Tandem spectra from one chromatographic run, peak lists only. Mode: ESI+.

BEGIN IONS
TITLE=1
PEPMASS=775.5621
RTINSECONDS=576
99.082 27
115.077 21
117.093 83
157.106 37
157.124 34
175.136 66
186.127 42
233.179 51
255.162 22
313.205 33
331.215 43
389.257 89
390.256 26
447.300 100
448.302 33
505.341 85
506.346 25
563.386 76
564.392 29
621.426 90
622.431 32
679.472 70
680.475 28
737.511 45
738.518 27
742.510 36
743.015 22
772.036 31
END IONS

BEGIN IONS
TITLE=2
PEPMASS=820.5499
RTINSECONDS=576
786.554 100
787.056 92
787.556 51
788.056 20
788.561 5
END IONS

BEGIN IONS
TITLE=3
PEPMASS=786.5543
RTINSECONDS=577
117.092 1
389.258 1
447.301 1
505.342 1
563.386 1
621.428 1
679.469 1
737.515 1
786.553 100
END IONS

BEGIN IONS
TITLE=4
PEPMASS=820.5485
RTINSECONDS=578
785.543 3
786.555 100
787.056 87
787.558 54
788.058 21
788.558 5
END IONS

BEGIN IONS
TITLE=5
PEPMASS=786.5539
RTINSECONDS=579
389.257 1
447.299 1
505.341 1
563.387 1
621.428 1
679.472 1
786.554 100
END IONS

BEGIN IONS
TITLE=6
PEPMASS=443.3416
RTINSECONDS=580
179.071 4
233.081 3
333.108 3
389.175 5
390.178 2
440.430 6
440.513 5
441.320 4
441.429 3
443.340 100
END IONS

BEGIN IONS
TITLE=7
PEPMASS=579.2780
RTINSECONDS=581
142.940 31
160.951 4
164.923 100
240.922 3
267.157 4
337.113 6
338.112 6
576.054 3
576.427 12
576.486 4
577.491 3
END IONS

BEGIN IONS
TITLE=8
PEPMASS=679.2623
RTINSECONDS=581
142.941 3
337.110 46
338.111 10
365.141 100
366.146 17
677.452 6
END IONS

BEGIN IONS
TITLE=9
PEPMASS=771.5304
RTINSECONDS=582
87.045 1
117.091 2
157.107 1
164.924 1
175.136 1
226.955 3
389.254 2
447.296 2
448.308 1
505.345 2
563.384 2
621.430 2
679.471 1
725.507 4
725.848 4
726.179 3
726.514 1
737.512 2
745.192 1
745.524 1
748.529 2
749.032 1
749.529 1
768.866 2
769.202 2
769.435 1
769.542 2
771.530 100
END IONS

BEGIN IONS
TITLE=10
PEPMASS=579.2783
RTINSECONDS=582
142.940 29
164.923 100
338.108 4
576.423 13
577.426 3
END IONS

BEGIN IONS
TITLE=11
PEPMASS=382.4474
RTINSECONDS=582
381.136 9
382.446 100
END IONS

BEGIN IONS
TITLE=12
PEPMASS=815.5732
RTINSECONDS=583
117.092 1
157.119 1
175.136 1
186.124 1
273.185 1
389.260 1
447.297 1
505.346 1
621.424 1
679.480 1
785.545 1
786.042 1
786.554 9
787.056 6
787.559 3
795.547 1
813.461 1
813.538 1
815.574 100
END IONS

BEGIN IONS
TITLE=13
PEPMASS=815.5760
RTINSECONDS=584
117.092 1
175.135 1
389.256 1
447.300 1
505.345 1
563.383 1
621.423 1
679.468 1
737.509 1
786.552 5
787.058 2
787.553 1
795.560 1
813.478 1
815.575 100
END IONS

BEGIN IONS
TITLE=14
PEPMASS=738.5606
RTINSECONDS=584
399.218 1
421.238 1
438.294 1
454.301 1
484.337 1
496.336 1
554.379 1
604.535 1
734.843 2
734.991 1
735.178 2
735.428 1
735.516 6
735.843 1
736.022 2
736.180 1
736.518 3
736.827 1
737.015 1
738.560 100
END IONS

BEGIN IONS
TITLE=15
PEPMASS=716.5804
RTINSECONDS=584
117.093 4
164.922 19
232.912 13
252.272 19
253.276 4
264.272 100
265.276 17
272.262 4
282.285 13
313.203 5
380.251 6
389.256 4
409.277 7
438.294 12
438.798 5
467.315 7
467.813 5
496.338 7
505.342 4
506.500 10
507.504 4
518.503 30
519.503 11
520.515 5
525.358 5
536.510 23
537.515 8
698.565 10
END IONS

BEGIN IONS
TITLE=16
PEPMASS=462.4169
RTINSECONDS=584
90.978 3
460.368 4
460.403 5
462.415 100
END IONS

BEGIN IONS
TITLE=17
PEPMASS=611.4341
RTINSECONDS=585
158.966 3
164.921 10
267.159 3
337.109 3
608.402 3
608.517 9
609.103 7
609.319 5
609.443 8
609.522 4
611.433 100
END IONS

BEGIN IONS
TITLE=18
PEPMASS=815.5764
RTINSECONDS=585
117.092 1
175.135 1
389.259 1
447.300 1
505.344 1
563.387 1
621.427 1
679.469 1
737.517 1
786.555 1
815.576 100
END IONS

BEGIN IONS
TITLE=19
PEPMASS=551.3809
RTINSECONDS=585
142.940 97
144.937 5
160.952 4
511.292 5
548.401 4
548.468 3
549.465 3
551.379 100
END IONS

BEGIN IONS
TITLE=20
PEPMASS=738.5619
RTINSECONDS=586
164.926 1
265.973 1
306.281 1
313.284 1
380.256 1
409.280 1
438.296 1
447.305 1
467.316 1
496.837 1
505.338 1
576.511 1
583.404 1
621.422 1
724.258 1
734.839 1
735.176 5
735.515 13
735.836 2
735.929 1
736.023 8
736.519 5
736.838 1
737.013 1
738.561 100
END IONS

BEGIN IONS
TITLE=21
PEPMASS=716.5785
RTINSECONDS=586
117.093 6
142.940 5
164.923 34
232.911 31
252.272 19
264.272 100
265.276 20
282.283 12
380.254 14
389.255 5
409.273 8
409.776 7
438.295 7
447.298 7
467.318 13
467.819 4
496.337 11
496.844 4
506.501 11
507.502 5
518.500 28
519.504 13
520.511 5
525.363 5
536.513 23
537.514 8
698.571 7
713.504 5
END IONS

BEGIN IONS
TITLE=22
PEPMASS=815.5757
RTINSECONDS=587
117.093 1
186.126 1
389.257 1
447.300 1
505.343 1
563.385 1
621.429 1
679.472 1
815.575 100
END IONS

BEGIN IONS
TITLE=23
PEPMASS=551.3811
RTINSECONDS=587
142.940 39
144.939 1
160.951 2
415.322 2
447.295 1
511.290 1
549.423 1
551.380 100
END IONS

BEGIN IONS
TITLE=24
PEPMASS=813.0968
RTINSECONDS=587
117.092 57
157.106 47
157.124 31
175.135 46
186.127 51
215.147 25
233.177 27
244.170 16
273.192 15
313.204 17
331.214 30
371.246 17
389.258 53
390.262 14
447.298 100
448.303 24
505.341 83
506.347 28
563.385 70
564.388 32
621.427 85
622.430 28
679.470 74
680.470 21
737.518 46
738.515 23
795.554 52
811.533 20
END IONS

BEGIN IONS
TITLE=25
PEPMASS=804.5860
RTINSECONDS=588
99.082 22
117.093 64
157.105 29
157.125 34
175.135 51
186.125 24
233.177 28
313.202 21
331.217 18
389.258 77
447.298 80
448.307 18
505.339 71
506.345 19
563.385 49
564.389 26
621.424 63
622.428 22
679.470 58
680.470 18
737.518 35
738.559 100
739.562 43
772.032 22
795.565 21
796.561 18
801.051 42
801.552 34
END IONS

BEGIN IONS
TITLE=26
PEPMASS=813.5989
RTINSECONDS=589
99.081 21
117.093 60
157.107 24
157.124 37
175.135 66
186.126 84
215.148 31
233.179 45
244.168 28
313.204 22
331.213 26
371.249 24
389.258 96
447.301 97
448.302 25
505.341 93
506.349 22
563.383 86
564.389 31
621.427 100
622.432 37
679.467 75
680.473 32
737.516 71
738.515 26
795.556 50
796.562 19
813.601 18
END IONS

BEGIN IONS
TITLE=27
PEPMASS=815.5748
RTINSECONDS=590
117.092 1
186.126 1
389.256 1
447.298 1
505.342 1
563.385 1
621.426 1
679.472 1
815.575 100
END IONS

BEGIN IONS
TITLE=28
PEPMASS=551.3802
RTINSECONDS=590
142.940 29
160.951 1
505.346 1
511.290 1
551.380 100
END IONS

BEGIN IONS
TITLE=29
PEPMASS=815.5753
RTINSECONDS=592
117.092 1
447.300 1
505.344 1
563.384 1
621.428 1
679.470 1
737.513 1
815.575 100
END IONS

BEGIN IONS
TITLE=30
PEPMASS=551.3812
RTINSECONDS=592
142.940 24
144.935 1
160.950 1
447.299 1
505.341 1
511.294 1
551.380 100
END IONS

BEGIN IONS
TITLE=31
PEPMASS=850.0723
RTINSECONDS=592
232.911 4
814.569 3
815.575 100
816.076 74
816.580 42
817.081 18
817.583 6
END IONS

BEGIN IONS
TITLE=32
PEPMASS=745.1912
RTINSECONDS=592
164.923 4
226.952 3
380.258 1
380.752 1
389.251 2
409.267 2
409.776 1
438.293 3
467.317 2
496.332 2
679.486 2
725.421 1
725.509 23
725.845 26
726.024 1
726.178 16
726.512 8
726.849 2
737.514 2
741.505 2
741.593 2
742.002 1
742.163 1
742.519 3
742.588 2
743.526 3
743.573 2
745.193 100
END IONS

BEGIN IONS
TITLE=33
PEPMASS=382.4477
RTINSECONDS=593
381.140 4
382.384 4
382.448 100
END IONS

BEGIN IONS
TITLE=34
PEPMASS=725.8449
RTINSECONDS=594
117.092 1
186.125 1
313.204 1
371.248 1
380.254 1
389.257 1
409.274 1
409.777 1
438.295 2
447.297 1
467.322 1
467.813 1
496.339 1
496.839 1
525.357 1
525.866 1
554.379 1
583.401 1
621.431 1
679.473 1
722.561 3
723.487 1
723.566 2
724.005 1
725.844 100
END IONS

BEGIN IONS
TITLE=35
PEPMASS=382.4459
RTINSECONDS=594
381.138 7
382.447 100
END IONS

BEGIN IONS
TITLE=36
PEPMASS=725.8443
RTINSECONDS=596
117.093 1
175.136 1
186.126 1
351.234 1
380.253 1
389.259 1
409.280 1
409.777 1
438.291 2
438.799 1
447.302 1
467.322 2
496.334 1
505.345 1
525.360 1
525.861 1
563.384 1
621.422 1
622.427 1
679.467 1
722.567 18
723.497 1
723.568 9
724.014 1
725.844 100
END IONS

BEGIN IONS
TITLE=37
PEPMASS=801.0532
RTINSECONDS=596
87.046 1
99.080 1
115.077 1
117.093 2
157.128 1
175.133 1
186.126 1
226.955 1
331.215 1
389.260 2
447.299 1
505.341 2
563.384 1
621.422 2
679.471 2
680.474 1
737.508 1
744.857 1
745.198 1
745.523 1
777.544 1
778.061 1
795.562 1
796.562 1
797.555 1
798.557 1
799.548 4
801.052 100
END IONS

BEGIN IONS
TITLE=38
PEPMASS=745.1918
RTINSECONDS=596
164.921 1
262.256 3
380.255 2
389.254 1
409.273 1
438.288 2
447.299 2
467.318 3
496.338 2
525.358 2
544.525 2
554.382 1
562.530 1
679.481 2
725.510 10
725.843 13
726.183 10
726.509 3
726.852 2
737.521 2
741.578 7
741.833 2
742.177 1
742.516 2
742.589 5
743.026 1
743.556 2
745.192 100
END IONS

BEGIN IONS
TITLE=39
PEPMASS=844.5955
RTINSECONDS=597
117.091 1
175.134 1
389.256 1
447.300 1
505.341 1
563.384 1
621.426 1
679.469 1
815.576 1
816.079 1
844.597 100
END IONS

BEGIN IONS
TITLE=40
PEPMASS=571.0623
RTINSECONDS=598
142.940 1
158.966 1
164.923 7
226.950 1
233.082 1
261.114 1
315.158 1
337.109 2
351.227 1
365.142 2
389.261 1
447.308 1
467.315 1
505.340 1
552.055 1
563.387 1
569.321 2
569.411 1
569.460 1
571.062 100
END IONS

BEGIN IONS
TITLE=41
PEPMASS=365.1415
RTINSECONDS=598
90.977 16
158.967 15
163.078 5
226.954 5
243.106 6
282.316 3
363.218 3
363.390 3
365.140 100
END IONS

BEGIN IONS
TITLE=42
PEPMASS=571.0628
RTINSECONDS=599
117.091 1
142.943 1
164.922 4
261.112 1
337.110 1
365.144 1
371.246 1
380.257 1
389.257 1
447.296 1
568.466 1
569.464 1
571.062 100
END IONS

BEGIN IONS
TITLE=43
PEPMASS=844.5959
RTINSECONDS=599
117.092 1
175.135 1
389.256 1
447.299 1
505.341 1
563.384 1
621.426 1
679.468 1
737.515 1
844.596 100
END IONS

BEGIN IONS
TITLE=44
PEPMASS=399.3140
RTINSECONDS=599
150.095 4
397.295 2
399.315 100
END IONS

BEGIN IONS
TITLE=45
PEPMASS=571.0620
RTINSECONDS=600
164.922 2
337.108 1
389.254 1
447.305 1
505.341 1
563.381 1
571.062 100
END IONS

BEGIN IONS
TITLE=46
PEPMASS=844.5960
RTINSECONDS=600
117.092 1
175.135 1
389.256 1
447.300 1
505.342 1
563.383 1
621.429 1
679.470 1
737.514 1
844.597 100
END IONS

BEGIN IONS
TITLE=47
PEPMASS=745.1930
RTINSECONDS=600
164.922 1
250.258 1
262.257 9
263.259 2
280.270 1
409.276 1
438.293 2
447.298 1
467.319 2
467.819 1
496.339 1
544.517 2
546.529 1
554.375 1
562.533 2
563.529 1
621.434 1
725.511 3
725.843 4
726.183 3
726.514 2
726.853 1
737.515 2
741.579 5
742.176 1
742.583 2
743.530 1
745.193 100
END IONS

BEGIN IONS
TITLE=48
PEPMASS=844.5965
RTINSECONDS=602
389.258 1
447.299 1
505.343 1
563.384 1
621.427 1
679.472 1
844.596 100
END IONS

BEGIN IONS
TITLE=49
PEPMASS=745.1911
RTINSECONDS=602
262.257 3
263.260 1
280.267 1
351.228 1
380.250 1
389.256 1
409.275 1
438.297 1
447.298 1
467.318 2
467.821 1
496.336 1
496.839 1
525.360 1
544.517 1
554.378 1
679.472 1
725.508 2
725.842 2
726.181 3
737.516 2
741.518 1
741.584 2
741.842 1
742.524 1
742.578 1
743.565 1
745.192 100
END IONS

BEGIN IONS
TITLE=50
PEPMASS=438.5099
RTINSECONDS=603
435.388 3
436.399 88
438.510 100
END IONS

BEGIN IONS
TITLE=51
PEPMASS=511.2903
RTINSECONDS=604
142.940 100
158.966 3
160.951 4
508.461 11
508.589 13
509.458 6
509.593 5
END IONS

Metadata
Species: Homo sapiens
MS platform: impact
Method: C18 reverse phase, positive ESI, Bruker Maxis Impact
Extract: methanol-water (1:1)
Material: feces
Clinical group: healthy
Dataset: SEED Grants - - Fecal
